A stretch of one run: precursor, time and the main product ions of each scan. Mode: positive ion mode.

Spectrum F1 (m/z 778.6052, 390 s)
      m/e intensity
===================
 758.5690        35
 720.5504       999
 637.5183       112
 605.5486        81
 593.5444        50
 184.0736       295

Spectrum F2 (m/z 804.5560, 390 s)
      m/e intensity
===================
 804.5564       999
 783.5716        35
 782.5618        40
 759.5750        10
 746.5641       152
 745.4774       106
 717.5295        12
 689.6375        11
 649.5137        12
 621.4836       100
 619.5628        66
 605.5472       379
 599.5076        10
 576.5030        11
 184.0740        71

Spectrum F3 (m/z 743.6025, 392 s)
      m/e intensity
===================
 628.5370        41
 602.5200       999
 601.5143        97
 184.0729       104

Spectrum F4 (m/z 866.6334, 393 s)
      m/e intensity
===================
 808.5814       999
 725.5452        21
 681.5782       441
 184.0727       118

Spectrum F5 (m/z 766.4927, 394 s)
      m/e intensity
===================
 627.1545        20
 625.5138       999
 623.5119        22
 339.2889       175
 330.2789        26
 203.1794        21

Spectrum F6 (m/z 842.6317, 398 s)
      m/e intensity
===================
 842.6224       231
 784.5800       999
 657.5776       188
 184.0729       128

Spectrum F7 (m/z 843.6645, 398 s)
      m/e intensity
===================
 785.5837       999
 784.5801        70
 726.5833        42
 658.5818       155
 184.0727       116

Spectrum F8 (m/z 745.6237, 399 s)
      m/e intensity
===================
 727.5881       999
 604.5285        47
 583.5457        35
 565.5370       394
 564.5327        79
 549.5397        50
 547.5261       360
 546.5219        66
 535.5259        71
 265.2719       114
 264.2691       150
 252.2687        25

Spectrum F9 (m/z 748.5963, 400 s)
      m/e intensity
===================
 746.1326        22
 730.5115        50
 607.5068       316
 508.2804        88
 438.2971        23
 385.2730       999
 364.2610       495
 279.2680        52
 266.2845        50
 185.0766        24
 184.0737        82

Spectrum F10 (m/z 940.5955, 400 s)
      m/e intensity
===================
 940.5932       261
 906.6282        24
 826.6730        26
 808.6622        56
 746.5658       999
 184.0732       107

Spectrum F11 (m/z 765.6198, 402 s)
      m/e intensity
===================
 765.6140       999
 763.2035         5
 748.5921         7
 722.4731        17
 707.5454        77
 706.5593         5
 706.5481         6
 625.5255         9
 625.4937         9
 624.5102       123
 580.5396        12
 570.5181        10
 185.0780        26
 184.0738       193

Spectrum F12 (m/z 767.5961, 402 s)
      m/e intensity
===================
 765.1223        21
 626.5219       999
 625.5166        75
 340.2933        29
 339.2898        26
 185.0769        78
 184.0740       606

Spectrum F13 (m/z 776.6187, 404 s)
      m/e intensity
===================
 758.5426        49
 718.5722       999
 635.5275       525
 634.5260        56
 633.5239        28
 591.5704       595
 510.2900        53
 509.2833        49
 508.2827        26
 392.2834       179
 391.2813       379
 390.2767       225
 387.2800       532
 386.2769       758
 385.2733       408
 341.2944        22
 340.2924        44
 339.2881        39
 293.3006        31
 292.3010        23
 184.0733       264

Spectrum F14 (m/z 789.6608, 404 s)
      m/e intensity
===================
 772.6093        79
 754.6045       133
 731.6036       999
 702.5266        30
 610.5854        20
 604.5363       387
 603.5288        22
 592.5580        33
 589.5557        29
 184.0730       372

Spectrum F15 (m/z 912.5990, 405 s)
      m/e intensity
===================
 912.6065       240
 832.6591       156
 718.5709       999
 636.6346        20
 553.5139        21
 184.0732       100

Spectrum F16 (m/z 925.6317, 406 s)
      m/e intensity
===================
 908.6597        37
 891.6373       679
 873.6271        28
 811.6802       366
 810.6760        31
 793.6714       999
 792.6687        41
 731.6016        95
 649.6313        30
 631.6194       173
 630.6130        33
 613.6084        53
 264.2678        30

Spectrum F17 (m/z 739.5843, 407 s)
      m/e intensity
===================
 739.5775       999
 737.2280        21
 734.5933        16
 734.5587       223
 700.5203        83
 700.5037        41
 584.5389         9
 584.5189        19
 551.5177         9
 496.3540        19
 496.3267        13
 478.3271        21
 352.2817        11
 188.0817        13
 187.0796        39
 186.0768       101
 185.0762        87
 184.0729       294
 125.0055        19

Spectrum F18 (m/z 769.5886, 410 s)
      m/e intensity
===================
 769.5862       244
 762.5867        50
 761.5865       891
 760.5827       999
 628.5361       110
 185.0763        27
 184.0737       294

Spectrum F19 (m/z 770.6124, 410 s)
      m/e intensity
===================
 770.6016       996
 763.5886       252
 762.5882       643
 761.5865       717
 760.5828       320
 752.6011       999
 629.5359       131
 608.5580        38
 590.5479       416
 574.5588        38
 572.5392       357
 560.5381        63
 328.3216        21
 280.2643        22
 262.2527       202
 250.2533        25
 185.0762        47
 184.0735       361

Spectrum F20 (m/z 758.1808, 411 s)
      m/e intensity
===================
 756.5527        64
 755.5958        33
 740.5938        47
 736.5604        36
 734.5836        42
 390.2811        38
 361.2740        33
 185.0754        44
 184.0727       999
 124.9989        26

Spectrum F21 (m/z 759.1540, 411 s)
      m/e intensity
===================
 757.5574        78
 756.5450       127
 755.5872        28
 735.5762        91
 734.5629        56
 723.4818        62
 697.4677        26
 605.5468        21
 577.5040        60
 478.3253        22
 185.0763        96
 184.0726       999
 125.0031        29

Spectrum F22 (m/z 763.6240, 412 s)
      m/e intensity
===================
 761.1463        63
 746.6085        22
 584.5610        26
 187.0805        53
 186.0778       364
 185.0764       486
 184.0735       999
 125.0000        32

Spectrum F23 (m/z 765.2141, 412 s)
      m/e intensity
===================
 763.5946        49
 762.5792        32
 762.1443        23
 761.5918        29
 761.5746        59
 760.5829        38
 752.5441        33
 751.5455        53
 750.5306        26
 748.6262        36
 747.6097        29
 734.5521        35
 624.5113        64
 567.5453        36
 566.5475        53
 188.0853        47
 187.0799       158
 186.0780       505
 185.0768       397
 184.0735       999
 127.0039        24
 125.0014        27

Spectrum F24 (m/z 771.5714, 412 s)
      m/e intensity
===================
 764.5920        54
 763.5927        93
 762.5879        94
 761.5870       113
 760.5787       999
 753.6014       811
 723.4923       142
 630.5419       116
 629.5370        26
 628.5338        22
 609.5644        28
 599.4993       102
 591.5516       263
 590.5462        47
 577.5190        30
 573.5408       211
 572.5375        32
 561.5413        37
 263.2547        61
 262.2515        82
 185.0759        34
 184.0733       400

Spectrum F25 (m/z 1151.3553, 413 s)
      m/e intensity
===================
1151.3617       265
 783.5596        87
 782.5618       999
 761.5749        90
 760.5844       775
 723.4851        59
 599.5032        35
 184.0739        69

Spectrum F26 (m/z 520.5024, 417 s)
      m/e intensity
===================
 520.5045       999
 503.3049        30
 502.5007        64
 490.5008        18
 282.2803       128
 264.2686       855
 252.2674        80

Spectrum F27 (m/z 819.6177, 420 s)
      m/e intensity
===================
 761.5845       999
 760.5803        77
 678.5493       224
 634.5823       869
 633.5781        98
 184.0727       140

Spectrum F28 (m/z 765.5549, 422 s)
      m/e intensity
===================
 763.5765        61
 747.5679        52
 744.5340        77
 624.5425       999
 604.5870        58
 604.5325       977
 603.5363       365
 390.3070       332
 389.3055       278
 388.2949       273
 387.2873       113
 379.2773        79
 378.2757        96
 377.2635       100
 376.2568       137
 340.2904        89
 339.2918        92
 308.2988        53
 265.2474        72
 186.0771       173
 185.0745       142
 184.0729       404

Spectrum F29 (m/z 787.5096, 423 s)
      m/e intensity
===================
 785.0714       116
 185.0761       337
 184.0732       999
 124.9998        49
  86.0976        21

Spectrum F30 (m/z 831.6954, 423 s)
      m/e intensity
===================
 831.6888       999
 813.7175         8
 813.6716        28
 813.6426         6
 787.5939        10
 773.5879         7
 772.5643         9
 744.5500       192
 669.6564        15
 651.6362        18
 646.5823        17
 633.6353        15
 603.5284       222
 467.3589        34
 265.2602         6
 184.0731       209

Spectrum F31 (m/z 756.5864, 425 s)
      m/e intensity
===================
 756.5846       999
 738.6122       270
 737.6125         7
 735.5581         8
 734.5676        10
 697.4880         7
 615.5347        36
 594.5801       140
 576.5662       181
 575.5570        22
 574.5541        13
 573.4789         8
 558.5526        27
 557.5513        11
 550.5494        13
 473.3074         6
 311.2573         8
 284.2979         8
 264.2601        15
 263.2537        33
 262.2530        32
 184.0733       162

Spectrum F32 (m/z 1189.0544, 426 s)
      m/e intensity
===================
1189.0612        64
1184.0610        60
1183.7191       913
1183.3831       999
1178.0448       106
1177.7087        97
1173.7617        64
1173.2556       123
1139.7014        68
1139.3698        52
1123.7278        82
1120.6920       325
1120.3574       341
1087.6754        74
1087.3384        78
1050.6898        47
1050.1915        97
 993.6501        85
 937.1093        89
 887.5679        58
 614.3271        67
 289.1505       101

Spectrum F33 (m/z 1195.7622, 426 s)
      m/e intensity
===================
1190.0591       148
1184.7183       373
1184.3870       999
1184.0515       449
1178.7112       138
1178.3813        68
1174.7627        58
1174.2626        87
1173.7581        50
1140.3691        81
1124.7272        54
1121.6957       146
1121.3624       413
1121.0281       222
1088.3401        96
1088.0054        53
1051.1920        68
1050.6896        60
 994.6542        51
 938.1094        51
 937.6091        47
 289.1507        95

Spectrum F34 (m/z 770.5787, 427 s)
      m/e intensity
===================
 629.5419       999
 628.5364       111
 627.5300        78
 343.3112        21
 342.3094        38
 341.3055        26
 184.0740        44

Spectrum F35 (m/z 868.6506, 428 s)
      m/e intensity
===================
 810.5958       999
 683.5935       283
 184.0742       104

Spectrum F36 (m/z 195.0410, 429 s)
      m/e intensity
===================
 195.0371       437
 152.9907        28
 134.9794        57
 116.9690       999
 114.9527        77
  92.9329        25
  88.9380       123

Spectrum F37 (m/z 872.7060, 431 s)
      m/e intensity
===================
 872.7047       999
 814.6201       132
 773.6182        12
 755.6208        66
 687.6179       508
 686.6141        77
 685.6045        60
 593.5718        17
 184.0735       124

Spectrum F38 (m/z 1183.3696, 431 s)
      m/e intensity
===================
1183.3823       999
1178.0546       209
1173.7706        96
1173.2853        83
1139.7053        66
1123.7976        63
1123.7295        85
1120.6909       250
1120.3619       272
1087.6946        62
1087.3480       105
1087.3202        62
1050.7034        64
1050.1838        82
 994.2076        71
 937.0950       115
 887.5679        97
 786.5733        87
 760.5939        70
 702.5229        59
 289.1513        80
 184.0754        65

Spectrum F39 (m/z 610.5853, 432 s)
      m/e intensity
===================
 610.5826       999
 593.5009       218
 592.5632       195
 575.4923       787
 574.5541        56
 574.4863        22
 573.4813        17
 562.5460        17
 534.5221        58
 339.2803       219
 338.2751       263
 337.2729       121
 313.2614       165
 312.2597       246
 311.2569       134
 264.2664       106
 252.2666        17
  59.0626       311

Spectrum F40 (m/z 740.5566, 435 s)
      m/e intensity
===================
 740.5507       999
 722.5469        14
 697.4455        28
 681.4817        16
 599.5394       151
 599.5076        23
 591.5588        15
 591.5287        22
 581.5348        28
 476.3107        16
 469.3571        12
 462.3045        20
 402.2752        66
 388.2564        38
 378.2782        13
 377.3019        15
 363.2899        34
 353.3058       131
 351.2916        22
 339.2889       151
 337.2733        32
 184.0739        14

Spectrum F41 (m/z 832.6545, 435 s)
      m/e intensity
===================
 814.6493        20
 774.5984       999
 647.5939       353
 184.0733       131

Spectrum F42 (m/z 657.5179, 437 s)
      m/e intensity
===================
 657.5211       102
 640.5518        95
 639.5085       239
 622.5461       999
 621.5373        37
 527.4573       569
 450.4273        84
 356.2845        76
 355.2837        80
 342.3078       107
 341.3050       128
 149.0750        21

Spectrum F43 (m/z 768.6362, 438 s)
      m/e intensity
===================
 750.6150       999
 709.5153       375
 627.5311       588
 606.5863        77
 588.5674       354
 585.5169        56
 570.5621       117
 563.5394        78
 558.5605        37
 341.3042        66
 280.2646        28
 262.2551       228
 250.2546        25
 184.0732       118

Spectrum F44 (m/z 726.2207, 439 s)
      m/e intensity
===================
 683.4860       446
 682.5079        37
 585.5359        34
 585.5141       509
 462.3156        31
 462.2928        61
 392.2796        56
 390.2699       225
 388.2655       224
 388.2432       140
 339.2888       999
 337.2773        52
 337.2643        78
  95.0871        28

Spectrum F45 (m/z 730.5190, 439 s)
      m/e intensity
===================
 728.2254        35
 712.5510        95
 589.5455       654
 588.5410       120
 587.5386        69
 465.3153        26
 464.3040        80
 463.2996        84
 462.2930        40
 392.2831       375
 391.2799       587
 390.2761       384
 341.2964       670
 340.2930       999
 339.2895       729
 306.2856        34
 305.2842        24
 293.3029        41
 292.2995        32
 266.2552        28

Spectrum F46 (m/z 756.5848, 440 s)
      m/e intensity
===================
 738.6215       999
 615.5607        37
 594.5797        91
 587.5375       101
 576.5698       464
 560.5764        25
 558.5567       120
 546.5566        21
 282.2792        32
 264.2682       316
 252.2675        27

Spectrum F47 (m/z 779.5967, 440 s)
      m/e intensity
===================
 761.5615        58
 721.5907        36
 638.5561       939
 637.5522        84
 513.3132        53
 512.3116        39
 391.2785       274
 390.3068       999
 389.3044       687
 388.2945        20
 387.2836        43
 386.2773        20
 293.3047        21

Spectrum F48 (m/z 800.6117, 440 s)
      m/e intensity
===================
 800.6164       999
 782.6357       402
 740.4828        16
 638.6030        26
 621.5427        43
 620.5883       101
 619.5866        34
 618.5742        13
 604.5937         9
 603.5325       134
 602.5736        89
 601.5677        24
 600.5679        14
 590.5727        13
 341.3044        55
 339.2890        50
 337.2727        44
 265.2713         9
 264.2665        18
 263.2560        22
 262.2530        17
 184.0732       158

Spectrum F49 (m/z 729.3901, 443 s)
      m/e intensity
===================
 727.2191        60
 711.5465       137
 588.5381       823
 587.5359       134
 570.5283        35
 465.3142        46
 464.3115        38
 463.2998       159
 462.2962       129
 391.2782       799
 390.2743       827
 340.2910       886
 339.2872       999
 308.2936        33
 306.2864        56
 305.2829        59
 293.3026        57
 292.2990        67
 266.2555        38
 265.2520        51
 135.1167        32
 121.1012        29

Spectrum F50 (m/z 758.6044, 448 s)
      m/e intensity
===================
 758.6119       999
 740.6271       973
 739.6270        24
 617.5509        41
 596.5864        44
 578.5753       322
 577.5720       102
 576.5682        48
 560.5666        91
 559.5602        33
 266.2757        43
 265.2724       149
 264.2685       143
 184.0742       177

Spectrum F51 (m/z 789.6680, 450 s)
      m/e intensity
===================
 787.0873       192
 606.5475        30
 525.3705        45
 524.3679        28
 185.0759       387
 184.9633        67
 184.8505        30
 184.0733       999
 125.0003        97
  86.0981        39

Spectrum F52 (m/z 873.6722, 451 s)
      m/e intensity
===================
 815.6310        22
 688.6289       999
 687.6243       110

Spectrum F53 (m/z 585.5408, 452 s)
      m/e intensity
===================
 568.5001        69
 550.4907       999
 340.2931        70
 339.2900        46
 314.2776       217
 313.2744       191
 312.2620       195
 311.2592       169
 286.2473        48
 285.2436        55

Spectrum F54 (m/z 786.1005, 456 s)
      m/e intensity
===================
 783.6257        31
 768.6287        99
 767.6456        95
 624.6202        28
 623.6134       250
 622.6143        51
 606.5836        58
 605.6032       216
 604.6002        45
 588.5699        34
 264.2683        22
 262.2517        23
 185.0796        20
 184.0742       999
 125.0003        32

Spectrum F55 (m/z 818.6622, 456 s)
      m/e intensity
===================
 801.6613       896
 800.6594        23
 760.5834       784
 656.6182       117
 639.6089       999
 638.6033       248
 633.5779       405
 621.5986       513
 620.5947       106
 603.5922        24
 184.0741       141

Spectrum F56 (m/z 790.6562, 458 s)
      m/e intensity
===================
 788.0832        89
 610.5912        37
 605.5486       168
 264.2685        38
 262.2531        39
 186.0784       179
 185.0770       433
 184.0740       999
 125.0007        38

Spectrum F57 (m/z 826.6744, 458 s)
      m/e intensity
===================
 826.6693       818
 809.6652       712
 808.6605       121
 791.6547       999
 767.4953        58
 766.5027        51
 685.6102        53
 664.6203       995
 647.6127        57
 646.6117       678
 629.6034       343
 628.5980       113
 611.5922       101
 265.2716        27
 264.2693        60
 263.2588        31
 262.2545        40
 184.0736        39

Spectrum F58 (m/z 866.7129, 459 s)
      m/e intensity
===================
 866.7103       999
 863.8956         6
 808.6624        46
 808.5830        13
 790.6517       135
 681.5834        22
 646.6059        10
 628.6019        64
 610.5905        15
 264.2663         7
 262.2542        10
 262.0511        27
 186.0776         6
 185.0776        15
 184.0733        65
  59.0633        16

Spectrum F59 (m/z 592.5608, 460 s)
      m/e intensity
===================
 592.5649       249
 574.5516       999
 556.5392        53
 544.5363        20
 280.2628        76
 262.2522       588
 250.2512        39

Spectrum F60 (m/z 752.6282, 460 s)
      m/e intensity
===================
 752.6371       999
 750.1382        10
 709.5095        26
 692.4744        22
 632.4633         9
 611.5397        70
 590.5910        46
 574.5933        42
 572.5725        64
 560.5759        11
 547.4774         9
 484.2845        15
 466.3292        13
 392.2939        90
 389.3052        33
 364.2652        12
 361.2723       179
 307.2981        11
 294.3114        15
 282.2774        15
 264.2661       189
 252.2675        13

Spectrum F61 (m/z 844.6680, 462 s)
      m/e intensity
===================
 844.6707       705
 827.6755       301
 809.6623       277
 786.5982       230
 784.5148        25
 665.6236       145
 664.6201        34
 659.5941       999
 647.6146       139
 646.6063        24
 629.6029        69
 184.0727       107

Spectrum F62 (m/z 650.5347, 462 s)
      m/e intensity
===================
 650.5287       999
 633.5042        78
 632.6046       117
 615.5307        11
 614.5881        23
 601.5333        20
 601.5068        41
 573.4841       136
 545.4554       108
 407.3165        88
 405.2992        11
 381.3010        28
 379.2847       310
 377.2630        10
 355.2897        24
 353.2675       214
 339.2857        68
 337.2728        67
 263.2362        37
 262.2545        18
 237.2241        14
 149.1317        12

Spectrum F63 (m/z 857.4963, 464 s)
      m/e intensity
===================
 840.6907        65
 833.6044        32
 822.6608       146
 822.6002        43
 800.6513        21
 799.6630       978
 799.6030        21
 792.5560        42
 770.6511        52
 752.6400        61
 195.0349       999
 184.0742       230
 116.9682        46
  59.0652        44

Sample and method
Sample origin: Mus musculus
This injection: strain: BKS (C57BLKS/J); material: sciatic nerve; time: 36 weeks of age; treatment: control diet; genotype: db/+ heterozygote; method: QTOF positive mode
Dataset: Metabolomics Workbench ST000780 - GNPS - High fat diet and sciatic nerves functions
Accession: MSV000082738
